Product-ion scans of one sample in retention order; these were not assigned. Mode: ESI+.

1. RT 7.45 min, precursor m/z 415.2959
mz 83.0856 abund 5
mz 89.0609 abund 24
mz 96.0886 abund 7
mz 109.1013 abund 11
mz 119.0829 abund 6
mz 123.1148 abund 15
mz 124.0954 abund 6
mz 133.0869 abund 38
mz 137.1344 abund 5
mz 139.1504 abund 5
mz 175.0934 abund 4
mz 177.1119 abund 17
mz 189.0495 abund 5
mz 196.0870 abund 5
mz 223.1447 abund 5
mz 235.2127 abund 4
mz 235.2416 abund 6
mz 239.2357 abund 16
mz 265.1580 abund 5
mz 283.2241 abund 4
mz 283.2630 abund 100
mz 284.2674 abund 21
mz 296.2689 abund 5
mz 321.3200 abund 4
mz 355.2823 abund 8
mz 390.7553 abund 5
mz 412.7615 abund 35
mz 413.2623 abund 18

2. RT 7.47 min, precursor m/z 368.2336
mz 89.0653 abund 4
mz 139.0544 abund 4
mz 152.0618 abund 7
mz 163.0255 abund 15
mz 174.0771 abund 7
mz 175.0780 abund 7
mz 183.0766 abund 7
mz 189.0451 abund 8
mz 196.0900 abund 6
mz 200.8043 abund 6
mz 207.0495 abund 4
mz 211.0901 abund 6
mz 218.1039 abund 5
mz 234.0764 abund 3
mz 261.1321 abund 6
mz 277.0839 abund 6
mz 278.1021 abund 4
mz 283.2179 abund 6
mz 283.2621 abund 6
mz 284.2639 abund 3
mz 348.3309 abund 4
mz 366.1056 abund 4
mz 366.3234 abund 4
mz 368.2336 abund 100

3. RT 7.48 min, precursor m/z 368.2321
mz 123.1148 abund 3
mz 133.0820 abund 6
mz 149.1263 abund 3
mz 159.0140 abund 2
mz 161.0602 abund 4
mz 163.0283 abund 3
mz 174.0751 abund 2
mz 186.8782 abund 2
mz 189.0416 abund 11
mz 196.0870 abund 6
mz 197.0935 abund 4
mz 205.0845 abund 3
mz 218.0997 abund 5
mz 233.0665 abund 10
mz 235.2473 abund 2
mz 249.1157 abund 7
mz 249.1756 abund 2
mz 277.0944 abund 4
mz 280.1724 abund 2
mz 283.1770 abund 2
mz 283.2596 abund 7
mz 305.1273 abund 3
mz 324.2068 abund 3
mz 349.2857 abund 2
mz 365.8566 abund 2
mz 366.1567 abund 2
mz 366.2609 abund 2
mz 368.2334 abund 100

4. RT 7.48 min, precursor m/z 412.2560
mz 89.0573 abund 6
mz 133.0916 abund 9
mz 145.0144 abund 9
mz 161.0628 abund 12
mz 162.0605 abund 8
mz 174.0730 abund 24
mz 175.1519 abund 8
mz 177.1133 abund 5
mz 183.0543 abund 7
mz 189.0479 abund 8
mz 196.0825 abund 5
mz 232.9810 abund 6
mz 233.0716 abund 19
mz 251.0508 abund 5
mz 262.1320 abund 10
mz 280.1823 abund 7
mz 283.2652 abund 33
mz 293.1472 abund 8
mz 295.2767 abund 8
mz 308.2438 abund 5
mz 313.1447 abund 5
mz 324.2088 abund 7
mz 354.3114 abund 8
mz 390.2606 abund 7
mz 393.9931 abund 9
mz 410.3296 abund 10
mz 410.4365 abund 6
mz 412.2560 abund 100

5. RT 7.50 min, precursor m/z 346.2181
mz 123.1172 abund 7
mz 127.0442 abund 6
mz 127.0805 abund 5
mz 145.0177 abund 10
mz 147.1024 abund 3
mz 161.0542 abund 6
mz 163.0287 abund 10
mz 189.0463 abund 7
mz 196.0871 abund 12
mz 210.0612 abund 7
mz 218.0967 abund 7
mz 219.1076 abund 8
mz 227.1036 abund 13
mz 233.0782 abund 5
mz 251.0793 abund 13
mz 283.2622 abund 13
mz 284.2749 abund 6
mz 288.0361 abund 9
mz 305.1284 abund 4
mz 329.2419 abund 4
mz 346.2203 abund 100

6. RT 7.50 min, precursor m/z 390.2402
mz 89.0599 abund 44
mz 134.0858 abund 28
mz 161.0662 abund 29
mz 174.0785 abund 39
mz 175.0285 abund 26
mz 176.1399 abund 48
mz 180.9748 abund 21
mz 189.0422 abund 21
mz 196.0848 abund 37
mz 197.0904 abund 28
mz 197.1394 abund 45
mz 207.0625 abund 48
mz 218.1008 abund 31
mz 233.0687 abund 29
mz 251.0735 abund 25
mz 255.2307 abund 85
mz 256.2314 abund 37
mz 262.1262 abund 33
mz 277.0876 abund 32
mz 277.1118 abund 22
mz 283.2677 abund 100
mz 284.2652 abund 29
mz 296.2216 abund 22
mz 303.1078 abund 29
mz 324.2042 abund 34
mz 371.2388 abund 25
mz 384.9337 abund 29

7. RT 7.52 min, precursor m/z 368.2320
mz 93.0716 abund 5
mz 106.0736 abund 4
mz 132.1058 abund 9
mz 139.0509 abund 7
mz 147.9399 abund 5
mz 152.0617 abund 8
mz 158.0772 abund 7
mz 163.0359 abund 8
mz 165.0884 abund 4
mz 174.0704 abund 9
mz 187.0253 abund 6
mz 189.0432 abund 5
mz 208.0604 abund 5
mz 227.1082 abund 9
mz 233.0694 abund 5
mz 240.1151 abund 14
mz 249.1273 abund 10
mz 259.0872 abund 8
mz 277.0305 abund 9
mz 277.1011 abund 7
mz 283.2663 abund 21
mz 284.2679 abund 6
mz 307.2646 abund 9
mz 340.2375 abund 6
mz 350.2116 abund 5
mz 368.2304 abund 100

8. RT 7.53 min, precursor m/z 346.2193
mz 139.0495 abund 6
mz 145.0186 abund 17
mz 161.0720 abund 10
mz 163.0284 abund 5
mz 174.0694 abund 8
mz 181.0351 abund 6
mz 189.0431 abund 15
mz 207.0520 abund 14
mz 227.1034 abund 14
mz 242.1139 abund 6
mz 277.1005 abund 9
mz 283.2675 abund 7
mz 284.2675 abund 8
mz 303.1021 abund 4
mz 309.2825 abund 6
mz 330.2590 abund 4
mz 346.2172 abund 100

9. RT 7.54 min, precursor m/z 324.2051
mz 131.0849 abund 6
mz 133.0857 abund 7
mz 141.9420 abund 7
mz 153.0686 abund 6
mz 163.0275 abund 3
mz 174.0741 abund 11
mz 175.0758 abund 6
mz 183.0726 abund 8
mz 187.2231 abund 5
mz 193.1874 abund 3
mz 196.0659 abund 5
mz 196.0866 abund 12
mz 205.0871 abund 8
mz 207.0558 abund 10
mz 209.0577 abund 5
mz 233.0721 abund 4
mz 234.0689 abund 5
mz 251.0788 abund 6
mz 264.2184 abund 3
mz 265.8827 abund 3
mz 277.0974 abund 5
mz 279.0912 abund 4
mz 283.2617 abund 21
mz 284.2570 abund 4
mz 284.2927 abund 4
mz 287.0689 abund 8
mz 322.1361 abund 8
mz 324.2052 abund 100

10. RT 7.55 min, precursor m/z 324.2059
mz 85.1025 abund 6
mz 99.0463 abund 5
mz 126.0467 abund 4
mz 137.1321 abund 5
mz 148.0537 abund 6
mz 161.0656 abund 6
mz 167.9912 abund 3
mz 174.0751 abund 11
mz 175.0861 abund 5
mz 181.0350 abund 4
mz 182.0424 abund 4
mz 183.0829 abund 5
mz 186.2238 abund 13
mz 187.2248 abund 4
mz 189.0416 abund 7
mz 205.0912 abund 7
mz 207.0551 abund 9
mz 215.0563 abund 5
mz 225.0544 abund 6
mz 233.0697 abund 4
mz 251.0721 abund 5
mz 259.8899 abund 3
mz 277.0964 abund 12
mz 283.2641 abund 18
mz 284.2695 abund 4
mz 321.1216 abund 4
mz 324.2076 abund 100

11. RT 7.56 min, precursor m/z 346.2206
mz 118.0892 abund 4
mz 133.0910 abund 6
mz 148.0483 abund 4
mz 153.0658 abund 4
mz 189.0467 abund 8
mz 190.0489 abund 6
mz 207.0557 abund 4
mz 233.0731 abund 10
mz 255.2322 abund 4
mz 277.0988 abund 4
mz 283.2679 abund 7
mz 284.2673 abund 6
mz 302.1927 abund 4
mz 315.1917 abund 4
mz 344.3290 abund 3
mz 346.2198 abund 100

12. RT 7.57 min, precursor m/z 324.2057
mz 89.0566 abund 3
mz 131.0623 abund 5
mz 145.0154 abund 8
mz 151.1190 abund 4
mz 151.1461 abund 3
mz 152.0568 abund 4
mz 161.0029 abund 3
mz 174.0690 abund 6
mz 181.0374 abund 3
mz 189.0418 abund 5
mz 196.0885 abund 9
mz 204.0226 abund 3
mz 205.0888 abund 11
mz 207.0536 abund 5
mz 216.1236 abund 3
mz 225.0622 abund 3
mz 233.0686 abund 5
mz 251.0771 abund 6
mz 275.1742 abund 3
mz 277.0972 abund 6
mz 283.2674 abund 11
mz 285.2677 abund 3
mz 290.2183 abund 3
mz 302.1988 abund 3
mz 319.0802 abund 4
mz 319.8226 abund 3
mz 321.1246 abund 10
mz 324.2101 abund 100

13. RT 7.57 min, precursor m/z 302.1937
mz 125.1378 abund 5
mz 137.1302 abund 5
mz 139.0483 abund 3
mz 145.0183 abund 5
mz 161.0694 abund 10
mz 174.0700 abund 6
mz 183.0805 abund 15
mz 207.0518 abund 3
mz 233.0694 abund 6
mz 235.0628 abund 4
mz 251.0806 abund 4
mz 277.0939 abund 3
mz 281.7082 abund 3
mz 283.2610 abund 8
mz 284.2667 abund 7
mz 295.1024 abund 3
mz 302.1945 abund 100

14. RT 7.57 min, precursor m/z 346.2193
mz 139.0499 abund 10
mz 145.0146 abund 6
mz 161.0641 abund 9
mz 163.0328 abund 6
mz 165.1282 abund 7
mz 173.0854 abund 6
mz 178.1161 abund 5
mz 196.0875 abund 9
mz 207.0535 abund 6
mz 225.0678 abund 8
mz 227.1053 abund 25
mz 233.0663 abund 11
mz 251.0822 abund 28
mz 277.0943 abund 7
mz 283.2675 abund 26
mz 302.1918 abund 6
mz 346.2215 abund 100

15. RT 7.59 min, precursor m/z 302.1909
mz 93.0701 abund 7
mz 113.1004 abund 5
mz 124.9945 abund 6
mz 183.0757 abund 24
mz 189.0428 abund 4
mz 207.0468 abund 6
mz 233.0610 abund 4
mz 253.0851 abund 5
mz 277.0868 abund 5
mz 283.2723 abund 12
mz 285.2287 abund 6
mz 302.1942 abund 100

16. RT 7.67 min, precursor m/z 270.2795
mz 85.1030 abund 7
mz 97.1009 abund 3
mz 154.9642 abund 3
mz 173.0809 abund 3
mz 211.1978 abund 2
mz 270.2809 abund 100

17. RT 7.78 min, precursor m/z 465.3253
mz 93.0751 abund 6
mz 98.9887 abund 12
mz 149.1288 abund 6
mz 195.1227 abund 6
mz 197.1504 abund 9
mz 214.9707 abund 6
mz 226.0420 abund 7
mz 227.1984 abund 5
mz 231.1679 abund 9
mz 281.0522 abund 7
mz 296.9478 abund 6
mz 297.2700 abund 7
mz 298.2795 abund 6
mz 299.0587 abund 9
mz 312.2930 abund 7
mz 342.9938 abund 8
mz 347.2652 abund 6
mz 347.3297 abund 8
mz 357.2234 abund 6
mz 373.0622 abund 7
mz 405.2862 abund 20
mz 433.0383 abund 6
mz 437.3571 abund 7
mz 439.1150 abund 6
mz 440.1506 abund 6
mz 445.3601 abund 7
mz 463.3351 abund 9
mz 465.3195 abund 100

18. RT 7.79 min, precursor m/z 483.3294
mz 481.2554 abund 2
mz 481.3493 abund 100
mz 483.3295 abund 19

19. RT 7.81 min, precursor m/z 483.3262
mz 87.0455 abund 2
mz 105.0437 abund 2
mz 200.1520 abund 2
mz 311.2938 abund 2
mz 465.2961 abund 2
mz 481.2060 abund 3
mz 481.3522 abund 100
mz 483.3310 abund 27

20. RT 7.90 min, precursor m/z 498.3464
mz 80.0569 abund 3
mz 87.0415 abund 5
mz 89.0603 abund 25
mz 90.0646 abund 3
mz 95.0873 abund 4
mz 124.0780 abund 3
mz 133.0876 abund 22
mz 155.0983 abund 2
mz 166.9678 abund 3
mz 172.1330 abund 2
mz 175.1021 abund 4
mz 177.1121 abund 8
mz 221.1294 abund 4
mz 227.1968 abund 3
mz 237.1295 abund 2
mz 267.2675 abund 5
mz 268.2705 abund 5
mz 270.1523 abund 3
mz 311.2940 abund 100
mz 312.3016 abund 28
mz 313.3002 abund 2
mz 314.3061 abund 3
mz 442.3678 abund 3
mz 459.2752 abund 4
mz 495.3255 abund 9
mz 495.8220 abund 4
mz 496.3284 abund 3
mz 498.3484 abund 11

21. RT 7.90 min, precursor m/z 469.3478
mz 89.0564 abund 9
mz 99.1181 abund 13
mz 109.1003 abund 16
mz 118.9233 abund 8
mz 121.1021 abund 10
mz 133.0871 abund 24
mz 146.0886 abund 9
mz 171.1360 abund 31
mz 191.1793 abund 9
mz 215.1838 abund 14
mz 271.0852 abund 14
mz 289.2882 abund 12
mz 290.2890 abund 17
mz 311.2874 abund 12
mz 312.2959 abund 10
mz 327.2157 abund 11
mz 327.2694 abund 12
mz 336.1993 abund 13
mz 341.7785 abund 12
mz 349.1766 abund 8
mz 391.8288 abund 13
mz 409.3307 abund 12
mz 466.3432 abund 21
mz 466.5304 abund 20
mz 466.8851 abund 9
mz 467.3449 abund 9
mz 467.3975 abund 11
mz 469.3515 abund 100

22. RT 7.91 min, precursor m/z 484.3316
mz 89.0621 abund 17
mz 95.0870 abund 5
mz 97.1051 abund 7
mz 117.0907 abund 7
mz 118.0740 abund 5
mz 123.1153 abund 4
mz 133.0931 abund 6
mz 156.1013 abund 5
mz 166.0973 abund 8
mz 171.1412 abund 10
mz 172.1519 abund 5
mz 177.1109 abund 5
mz 188.9930 abund 5
mz 189.1086 abund 6
mz 197.1920 abund 6
mz 197.2213 abund 5
mz 199.1379 abund 5
mz 210.1211 abund 5
mz 227.2068 abund 12
mz 299.2180 abund 5
mz 307.1319 abund 7
mz 311.2944 abund 100
mz 312.2947 abund 25
mz 341.2364 abund 5
mz 443.1651 abund 5
mz 480.8901 abund 5
mz 481.2697 abund 16
mz 482.3694 abund 5

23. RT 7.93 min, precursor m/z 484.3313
mz 83.0506 abund 2
mz 85.0639 abund 2
mz 87.0434 abund 4
mz 89.0606 abund 3
mz 95.0877 abund 5
mz 109.1027 abund 6
mz 133.0849 abund 4
mz 144.0784 abund 3
mz 171.1392 abund 2
mz 177.1163 abund 6
mz 181.2007 abund 2
mz 210.1114 abund 5
mz 232.0522 abund 2
mz 243.1701 abund 2
mz 249.2564 abund 3
mz 269.2655 abund 2
mz 283.1706 abund 3
mz 307.1771 abund 2
mz 311.2949 abund 100
mz 312.2969 abund 30
mz 313.3060 abund 7
mz 322.1526 abund 3
mz 351.2038 abund 4
mz 351.6980 abund 4
mz 471.2990 abund 3
mz 481.3474 abund 2

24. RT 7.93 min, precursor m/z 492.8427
mz 89.0601 abund 17
mz 111.0718 abund 2
mz 124.0800 abund 2
mz 133.0857 abund 17
mz 155.0974 abund 3
mz 177.1127 abund 13
mz 199.1257 abund 3
mz 243.1500 abund 2
mz 251.0804 abund 2
mz 267.2624 abund 3
mz 297.2750 abund 3
mz 311.2950 abund 100
mz 312.2978 abund 20
mz 313.3024 abund 3
mz 491.3086 abund 3

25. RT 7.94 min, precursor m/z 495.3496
mz 89.0599 abund 19
mz 95.0863 abund 2
mz 102.0687 abund 2
mz 133.0852 abund 17
mz 155.1019 abund 5
mz 175.0985 abund 4
mz 177.1125 abund 16
mz 221.1371 abund 7
mz 311.2948 abund 100
mz 312.2975 abund 23
mz 313.3044 abund 3
mz 492.3151 abund 9
mz 492.8158 abund 5
mz 493.3219 abund 4

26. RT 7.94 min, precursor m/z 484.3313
mz 85.1015 abund 4
mz 89.0596 abund 7
mz 95.0844 abund 4
mz 99.1159 abund 4
mz 107.0721 abund 2
mz 116.1129 abund 2
mz 125.0922 abund 2
mz 133.0831 abund 8
mz 149.1357 abund 2
mz 166.0931 abund 3
mz 177.1142 abund 4
mz 188.1043 abund 7
mz 227.2006 abund 3
mz 254.1468 abund 3
mz 311.2931 abund 100
mz 312.2989 abund 22
mz 446.3099 abund 2
mz 481.2603 abund 4
mz 481.3447 abund 5
mz 484.3245 abund 2

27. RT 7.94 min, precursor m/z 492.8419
mz 89.0595 abund 15
mz 133.0852 abund 13
mz 177.1111 abund 10
mz 196.0867 abund 4
mz 199.1253 abund 2
mz 221.1345 abund 3
mz 267.2707 abund 3
mz 311.2948 abund 100
mz 312.2965 abund 23
mz 313.3017 abund 2
mz 484.3230 abund 2

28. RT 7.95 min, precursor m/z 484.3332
mz 85.1004 abund 4
mz 87.0483 abund 4
mz 89.0597 abund 7
mz 95.0883 abund 6
mz 99.1146 abund 5
mz 102.0700 abund 3
mz 109.1054 abund 5
mz 127.1458 abund 4
mz 133.0876 abund 17
mz 137.1293 abund 3
mz 166.0923 abund 3
mz 175.1059 abund 3
mz 177.1131 abund 7
mz 178.1144 abund 3
mz 210.1230 abund 3
mz 214.1516 abund 3
mz 243.1514 abund 3
mz 247.2402 abund 3
mz 255.1453 abund 3
mz 267.2644 abund 7
mz 279.1878 abund 3
mz 311.2556 abund 5
mz 311.2946 abund 100
mz 312.2985 abund 21
mz 313.3005 abund 3
mz 351.2037 abund 5
mz 377.2165 abund 4
mz 481.2696 abund 3

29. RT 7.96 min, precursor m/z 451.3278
mz 87.0442 abund 5
mz 89.0605 abund 11
mz 97.1023 abund 3
mz 98.9114 abund 3
mz 98.9846 abund 4
mz 123.1192 abund 5
mz 124.1234 abund 3
mz 126.0440 abund 3
mz 133.0844 abund 17
mz 155.0937 abund 5
mz 161.0716 abund 4
mz 164.0785 abund 3
mz 177.0740 abund 3
mz 177.1096 abund 14
mz 218.0978 abund 7
mz 228.2040 abund 3
mz 249.2523 abund 6
mz 267.2724 abund 5
mz 268.2690 abund 3
mz 309.1878 abund 3
mz 311.2938 abund 100
mz 312.3006 abund 19
mz 313.3083 abund 5
mz 448.2888 abund 8
mz 448.7880 abund 30
mz 449.2927 abund 9
mz 449.3339 abund 4
mz 449.7825 abund 4

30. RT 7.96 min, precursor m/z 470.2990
mz 83.0840 abund 4
mz 87.0455 abund 4
mz 89.0616 abund 29
mz 111.1183 abund 3
mz 111.9010 abund 3
mz 117.0900 abund 5
mz 124.0805 abund 3
mz 131.0687 abund 4
mz 133.0857 abund 34
mz 161.0665 abund 6
mz 163.0326 abund 5
mz 173.0807 abund 4
mz 177.1138 abund 5
mz 200.1273 abund 3
mz 218.0985 abund 4
mz 227.2008 abund 4
mz 233.0717 abund 4
mz 240.1181 abund 5
mz 243.1505 abund 5
mz 284.1361 abund 7
mz 290.2876 abund 4
mz 303.1164 abund 4
mz 311.2961 abund 100
mz 312.2987 abund 13
mz 320.1634 abund 4
mz 338.2218 abund 5
mz 360.7348 abund 5
mz 470.3026 abund 68

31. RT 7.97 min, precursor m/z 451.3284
mz 80.0558 abund 5
mz 87.0464 abund 6
mz 89.0608 abund 31
mz 124.0804 abund 4
mz 131.0697 abund 6
mz 133.0862 abund 54
mz 155.1013 abund 3
mz 165.1608 abund 3
mz 171.1355 abund 9
mz 174.0670 abund 6
mz 177.1126 abund 25
mz 178.1165 abund 3
mz 183.1786 abund 8
mz 187.0036 abund 3
mz 211.0457 abund 5
mz 219.1213 abund 5
mz 221.1376 abund 6
mz 227.2041 abund 3
mz 267.2629 abund 7
mz 268.2732 abund 7
mz 283.1638 abund 4
mz 306.1595 abund 4
mz 311.2943 abund 100
mz 312.2963 abund 23
mz 313.3073 abund 8
mz 448.2873 abund 21
mz 448.7872 abund 35
mz 449.2889 abund 10

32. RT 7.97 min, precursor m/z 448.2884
mz 83.0875 abund 4
mz 89.0606 abund 14
mz 133.0873 abund 17
mz 141.1189 abund 5
mz 155.0989 abund 5
mz 158.0417 abund 5
mz 161.0636 abund 12
mz 163.0246 abund 4
mz 164.1092 abund 5
mz 171.1408 abund 10
mz 177.1148 abund 11
mz 192.0618 abund 5
mz 196.0854 abund 21
mz 207.0572 abund 7
mz 218.1048 abund 10
mz 221.0828 abund 5
mz 227.1071 abund 5
mz 227.1956 abund 7
mz 233.1030 abund 5
mz 240.1074 abund 5
mz 277.0946 abund 7
mz 311.2982 abund 64
mz 312.3015 abund 9
mz 315.6696 abund 11
mz 349.1402 abund 5
mz 360.2432 abund 5
mz 360.7382 abund 7
mz 448.2914 abund 100

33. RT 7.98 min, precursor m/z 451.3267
mz 85.1024 abund 4
mz 87.0450 abund 4
mz 88.0491 abund 3
mz 89.0604 abund 27
mz 97.0810 abund 3
mz 133.0587 abund 3
mz 133.0856 abund 23
mz 152.8087 abund 3
mz 177.1141 abund 11
mz 183.1769 abund 10
mz 190.1281 abund 3
mz 196.0815 abund 9
mz 215.0617 abund 3
mz 221.1366 abund 4
mz 222.1483 abund 5
mz 227.2019 abund 6
mz 228.2000 abund 3
mz 233.0624 abund 3
mz 240.1086 abund 4
mz 252.0824 abund 3
mz 311.2955 abund 100
mz 312.2999 abund 27
mz 418.2302 abund 4
mz 448.2908 abund 21
mz 448.7514 abund 5
mz 448.7908 abund 45
mz 449.2884 abund 9
mz 449.7890 abund 4

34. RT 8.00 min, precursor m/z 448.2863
mz 89.0600 abund 20
mz 126.0466 abund 5
mz 128.0602 abund 5
mz 133.0870 abund 20
mz 139.0528 abund 15
mz 171.1429 abund 7
mz 174.0735 abund 5
mz 177.1125 abund 7
mz 183.0780 abund 5
mz 183.1727 abund 8
mz 205.0904 abund 6
mz 207.0569 abund 6
mz 227.1961 abund 11
mz 233.0673 abund 7
mz 240.1132 abund 6
mz 249.2573 abund 11
mz 251.0743 abund 5
mz 267.2718 abund 8
mz 281.1042 abund 5
mz 309.1912 abund 5
mz 311.2968 abund 82
mz 312.3008 abund 9
mz 321.1205 abund 8
mz 347.1378 abund 5
mz 360.2340 abund 5
mz 426.3166 abund 6
mz 446.2552 abund 6
mz 448.2914 abund 100

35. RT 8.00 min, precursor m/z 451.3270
mz 81.0696 abund 4
mz 87.0449 abund 8
mz 89.0589 abund 17
mz 122.0826 abund 6
mz 123.1188 abund 4
mz 127.1128 abund 6
mz 131.0700 abund 14
mz 133.0875 abund 24
mz 155.0979 abund 4
mz 161.0606 abund 7
mz 177.1150 abund 18
mz 178.1173 abund 8
mz 183.1774 abund 7
mz 189.0426 abund 6
mz 196.0860 abund 12
mz 218.0975 abund 14
mz 227.2001 abund 5
mz 265.1691 abund 7
mz 271.1284 abund 5
mz 291.0497 abund 6
mz 311.2932 abund 100
mz 312.2978 abund 15
mz 322.1295 abund 5
mz 388.9165 abund 5
mz 389.3437 abund 5
mz 448.2894 abund 13
mz 448.7852 abund 74
mz 449.2766 abund 5

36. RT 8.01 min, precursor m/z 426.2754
mz 97.1003 abund 2
mz 113.1353 abund 2
mz 133.0826 abund 3
mz 139.0542 abund 2
mz 161.0610 abund 2
mz 171.1376 abund 2
mz 174.0720 abund 4
mz 175.0956 abund 3
mz 196.0827 abund 6
mz 207.0579 abund 2
mz 209.1432 abund 2
mz 212.1556 abund 2
mz 218.0997 abund 3
mz 219.1096 abund 3
mz 227.1954 abund 3
mz 233.0623 abund 2
mz 277.0932 abund 4
mz 277.2126 abund 2
mz 307.2058 abund 2
mz 311.2950 abund 18
mz 312.2904 abund 2
mz 321.1143 abund 3
mz 361.2473 abund 2
mz 365.1404 abund 2
mz 382.2686 abund 2
mz 404.2574 abund 2
mz 409.2006 abund 2
mz 426.2740 abund 100

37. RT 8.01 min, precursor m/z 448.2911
mz 87.0424 abund 4
mz 89.0620 abund 9
mz 113.1352 abund 4
mz 145.0181 abund 10
mz 163.0279 abund 5
mz 172.1402 abund 4
mz 183.1726 abund 5
mz 185.0894 abund 4
mz 189.0414 abund 5
mz 196.0826 abund 7
mz 197.0928 abund 4
mz 215.1148 abund 6
mz 216.8534 abund 4
mz 218.0963 abund 4
mz 221.1274 abund 6
mz 262.1205 abund 5
mz 267.2650 abund 4
mz 283.9573 abund 4
mz 290.1582 abund 4
mz 311.2661 abund 6
mz 311.2966 abund 25
mz 312.3025 abund 12
mz 321.1376 abund 5
mz 339.3728 abund 4
mz 359.2462 abund 5
mz 445.2517 abund 4
mz 446.2515 abund 7
mz 448.2894 abund 100

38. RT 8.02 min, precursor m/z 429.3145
mz 85.0988 abund 3
mz 89.0615 abund 5
mz 95.0873 abund 2
mz 133.0871 abund 11
mz 151.9672 abund 4
mz 169.0369 abund 3
mz 171.1399 abund 4
mz 172.1450 abund 3
mz 177.1133 abund 6
mz 196.0876 abund 5
mz 197.0871 abund 3
mz 207.0539 abund 6
mz 227.2020 abund 3
mz 265.1628 abund 2
mz 267.2784 abund 2
mz 277.1072 abund 3
mz 305.2684 abund 3
mz 311.2945 abund 100
mz 312.2953 abund 14
mz 316.7033 abund 3
mz 321.1173 abund 2
mz 322.1306 abund 4
mz 342.3079 abund 2
mz 369.0822 abund 3
mz 426.2768 abund 10
mz 426.7815 abund 19
mz 427.2869 abund 7
mz 427.7780 abund 7

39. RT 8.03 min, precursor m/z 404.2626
mz 133.0854 abund 3
mz 145.0172 abund 2
mz 152.0604 abund 4
mz 161.0691 abund 2
mz 163.0269 abund 2
mz 174.0724 abund 3
mz 177.1143 abund 2
mz 183.0751 abund 3
mz 189.0448 abund 2
mz 196.0830 abund 5
mz 197.0945 abund 1
mz 198.0785 abund 3
mz 205.0908 abund 2
mz 207.0568 abund 3
mz 218.1018 abund 7
mz 231.0589 abund 2
mz 233.0742 abund 3
mz 239.1540 abund 1
mz 240.1175 abund 5
mz 251.0851 abund 3
mz 271.1335 abund 3
mz 277.0952 abund 1
mz 294.1971 abund 1
mz 311.2937 abund 14
mz 323.2429 abund 2
mz 338.2226 abund 2
mz 382.2509 abund 2
mz 404.2615 abund 100

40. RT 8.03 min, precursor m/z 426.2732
mz 87.0484 abund 5
mz 89.0583 abund 6
mz 131.0769 abund 4
mz 133.0853 abund 7
mz 171.0305 abund 5
mz 174.0753 abund 18
mz 175.0809 abund 8
mz 189.0425 abund 7
mz 192.1108 abund 4
mz 196.0887 abund 11
mz 218.0976 abund 10
mz 233.0685 abund 13
mz 240.1094 abund 4
mz 259.0830 abund 9
mz 262.1202 abund 4
mz 269.7896 abund 5
mz 277.0932 abund 11
mz 284.1557 abund 7
mz 289.1653 abund 5
mz 293.1294 abund 5
mz 311.2973 abund 22
mz 316.7043 abund 6
mz 361.2390 abund 4
mz 365.1516 abund 8
mz 380.3141 abund 5
mz 382.7526 abund 5
mz 405.1934 abund 4
mz 426.2730 abund 100

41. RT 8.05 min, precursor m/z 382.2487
mz 126.0415 abund 2
mz 161.0628 abund 6
mz 174.0700 abund 9
mz 183.0803 abund 3
mz 187.0288 abund 2
mz 189.0424 abund 2
mz 190.0529 abund 2
mz 196.0893 abund 7
mz 197.0963 abund 2
mz 205.0897 abund 2
mz 207.0553 abund 3
mz 218.0986 abund 2
mz 233.0686 abund 5
mz 240.1095 abund 3
mz 249.1187 abund 9
mz 250.1295 abund 2
mz 251.0839 abund 4
mz 277.1024 abund 5
mz 311.2946 abund 13
mz 321.0907 abund 2
mz 321.6898 abund 2
mz 338.3393 abund 3
mz 338.7213 abund 2
mz 360.2332 abund 3
mz 361.2428 abund 2
mz 365.1516 abund 2
mz 369.4406 abund 2
mz 382.2480 abund 100

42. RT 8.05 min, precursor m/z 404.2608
mz 138.0493 abund 3
mz 139.0522 abund 3
mz 152.0644 abund 7
mz 161.0658 abund 6
mz 174.0749 abund 15
mz 189.0389 abund 5
mz 196.0879 abund 14
mz 205.0917 abund 3
mz 207.0522 abund 7
mz 218.1019 abund 9
mz 227.1080 abund 3
mz 233.0685 abund 5
mz 240.1065 abund 4
mz 251.0807 abund 15
mz 259.0790 abund 3
mz 262.0995 abund 3
mz 262.1316 abund 3
mz 271.0830 abund 3
mz 271.1230 abund 5
mz 277.1039 abund 4
mz 303.1108 abund 4
mz 311.2939 abund 15
mz 316.2142 abund 3
mz 321.1222 abund 7
mz 326.2055 abund 3
mz 338.7294 abund 4
mz 384.2562 abund 3
mz 404.2620 abund 100

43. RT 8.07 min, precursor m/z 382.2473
mz 139.0521 abund 4
mz 143.1043 abund 2
mz 145.0200 abund 5
mz 161.0659 abund 3
mz 163.0301 abund 4
mz 164.0332 abund 2
mz 174.0735 abund 5
mz 175.0804 abund 3
mz 183.0796 abund 4
mz 189.0396 abund 3
mz 196.0884 abund 14
mz 207.0536 abund 10
mz 218.0972 abund 5
mz 227.1069 abund 2
mz 233.0680 abund 7
mz 240.1095 abund 5
mz 241.1214 abund 3
mz 249.1177 abund 7
mz 251.0896 abund 3
mz 265.1944 abund 2
mz 277.0904 abund 4
mz 294.1942 abund 2
mz 311.2949 abund 9
mz 312.2946 abund 4
mz 319.3039 abund 2
mz 321.1283 abund 2
mz 337.2292 abund 2
mz 382.2501 abund 100

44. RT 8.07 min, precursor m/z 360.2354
mz 95.0892 abund 3
mz 133.0857 abund 2
mz 139.0516 abund 4
mz 152.0593 abund 5
mz 161.0648 abund 8
mz 163.0285 abund 3
mz 174.0317 abund 2
mz 174.0721 abund 10
mz 183.0789 abund 2
mz 189.0450 abund 6
mz 196.0861 abund 11
mz 207.0547 abund 6
mz 213.1313 abund 2
mz 216.0051 abund 2
mz 218.0898 abund 2
mz 225.0644 abund 2
mz 226.1039 abund 2
mz 227.1049 abund 7
mz 233.0693 abund 9
mz 251.0777 abund 5
mz 277.0960 abund 6
mz 311.2936 abund 14
mz 312.2997 abund 3
mz 316.2079 abund 2
mz 321.1225 abund 5
mz 338.2271 abund 4
mz 350.2797 abund 2
mz 360.2343 abund 100

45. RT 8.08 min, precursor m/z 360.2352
mz 104.0313 abund 1
mz 109.1026 abund 1
mz 130.0451 abund 1
mz 145.0154 abund 1
mz 161.0653 abund 2
mz 163.0617 abund 1
mz 174.0724 abund 4
mz 179.0944 abund 1
mz 181.0376 abund 1
mz 183.0691 abund 2
mz 196.0866 abund 4
mz 197.0896 abund 1
mz 205.0865 abund 1
mz 207.0576 abund 3
mz 207.0885 abund 1
mz 208.0545 abund 1
mz 215.0631 abund 1
mz 218.1024 abund 4
mz 225.0173 abund 1
mz 227.1024 abund 2
mz 229.1716 abund 1
mz 233.0697 abund 1
mz 251.0797 abund 6
mz 277.0986 abund 4
mz 311.2926 abund 10
mz 312.2908 abund 3
mz 356.1382 abund 1
mz 360.2357 abund 100

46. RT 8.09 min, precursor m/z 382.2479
mz 110.1032 abund 4
mz 111.0802 abund 3
mz 127.1212 abund 4
mz 146.8153 abund 4
mz 152.0602 abund 3
mz 161.0650 abund 3
mz 171.0379 abund 3
mz 174.0728 abund 26
mz 182.0461 abund 4
mz 183.0785 abund 3
mz 196.0887 abund 17
mz 198.0905 abund 4
mz 207.0531 abund 11
mz 218.0990 abund 5
mz 219.1406 abund 3
mz 233.0720 abund 5
mz 240.1100 abund 5
mz 249.1161 abund 7
mz 251.0819 abund 8
mz 253.0765 abund 3
mz 277.0941 abund 4
mz 278.1094 abund 7
mz 311.2933 abund 17
mz 312.2987 abund 8
mz 321.1205 abund 9
mz 341.2500 abund 3
mz 360.7423 abund 4
mz 382.2494 abund 100

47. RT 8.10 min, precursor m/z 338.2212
mz 83.0885 abund 2
mz 131.0730 abund 1
mz 135.1138 abund 1
mz 137.1349 abund 1
mz 139.0532 abund 2
mz 145.0189 abund 1
mz 153.0690 abund 1
mz 161.0627 abund 2
mz 174.0720 abund 2
mz 175.0303 abund 1
mz 183.0765 abund 1
mz 189.0435 abund 1
mz 196.0835 abund 3
mz 205.0385 abund 2
mz 205.0912 abund 9
mz 207.0543 abund 6
mz 233.0694 abund 2
mz 239.0550 abund 1
mz 251.0781 abund 4
mz 277.0901 abund 2
mz 294.7014 abund 2
mz 311.2638 abund 1
mz 311.2933 abund 9
mz 312.3005 abund 4
mz 321.1191 abund 7
mz 323.8937 abund 2
mz 335.9247 abund 2
mz 338.2213 abund 100

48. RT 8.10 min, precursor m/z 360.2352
mz 95.0826 abund 2
mz 141.0624 abund 3
mz 145.0029 abund 3
mz 161.0639 abund 6
mz 163.0321 abund 2
mz 174.0768 abund 4
mz 175.1013 abund 3
mz 189.0429 abund 4
mz 196.0840 abund 3
mz 198.0981 abund 3
mz 204.8322 abund 3
mz 205.0940 abund 3
mz 207.0571 abund 3
mz 218.0966 abund 3
mz 220.0934 abund 3
mz 227.1047 abund 6
mz 231.0541 abund 2
mz 233.0729 abund 8
mz 251.0825 abund 3
mz 278.1007 abund 3
mz 295.1081 abund 3
mz 305.1333 abund 2
mz 311.2963 abund 18
mz 312.2994 abund 5
mz 338.2192 abund 2
mz 345.0400 abund 2
mz 345.8341 abund 2
mz 360.2354 abund 100

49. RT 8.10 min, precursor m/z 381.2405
mz 135.0782 abund 26
mz 145.0199 abund 19
mz 153.0687 abund 25
mz 161.0648 abund 53
mz 163.0227 abund 24
mz 174.0754 abund 100
mz 189.0452 abund 30
mz 196.0856 abund 59
mz 205.0323 abund 19
mz 205.0884 abund 28
mz 227.2064 abund 29
mz 236.1093 abund 21
mz 248.0160 abund 28
mz 249.1218 abund 42
mz 251.0843 abund 80
mz 277.0962 abund 20
mz 279.9975 abund 19
mz 295.1180 abund 38
mz 321.1160 abund 36
mz 338.7212 abund 46
mz 341.1320 abund 36
mz 366.3723 abund 21
mz 379.2807 abund 21

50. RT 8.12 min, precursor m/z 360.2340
mz 125.0180 abund 3
mz 128.9496 abund 2
mz 149.0141 abund 4
mz 153.0701 abund 4
mz 161.0676 abund 3
mz 163.0264 abund 2
mz 169.1007 abund 2
mz 174.0706 abund 4
mz 181.0354 abund 6
mz 189.0538 abund 3
mz 205.0897 abund 7
mz 207.0549 abund 9
mz 215.0627 abund 3
mz 218.0965 abund 3
mz 227.1120 abund 5
mz 229.0609 abund 3
mz 233.0728 abund 6
mz 251.0820 abund 4
mz 277.0943 abund 3
mz 278.0984 abund 2
mz 311.2977 abund 6
mz 312.2991 abund 5
mz 316.7039 abund 2
mz 321.0782 abund 3
mz 321.1272 abund 4
mz 358.0096 abund 3
mz 358.3846 abund 4
mz 360.2344 abund 100

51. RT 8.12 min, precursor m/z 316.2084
mz 126.0461 abund 10
mz 145.0224 abund 9
mz 161.0623 abund 12
mz 167.1066 abund 8
mz 174.0719 abund 15
mz 182.0707 abund 8
mz 183.0805 abund 31
mz 184.0845 abund 7
mz 207.0569 abund 15
mz 225.0631 abund 5
mz 233.0657 abund 16
mz 251.0801 abund 22
mz 252.0909 abund 6
mz 271.0050 abund 5
mz 277.0921 abund 22
mz 295.1025 abund 8
mz 311.2999 abund 24
mz 312.2966 abund 4
mz 316.2096 abund 100

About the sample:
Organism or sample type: Homo sapiens
Instrument: maXis impact HD
This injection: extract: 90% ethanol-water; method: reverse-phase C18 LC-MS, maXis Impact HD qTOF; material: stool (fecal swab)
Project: American Gut Phase 1 - Metabolomics
MassIVE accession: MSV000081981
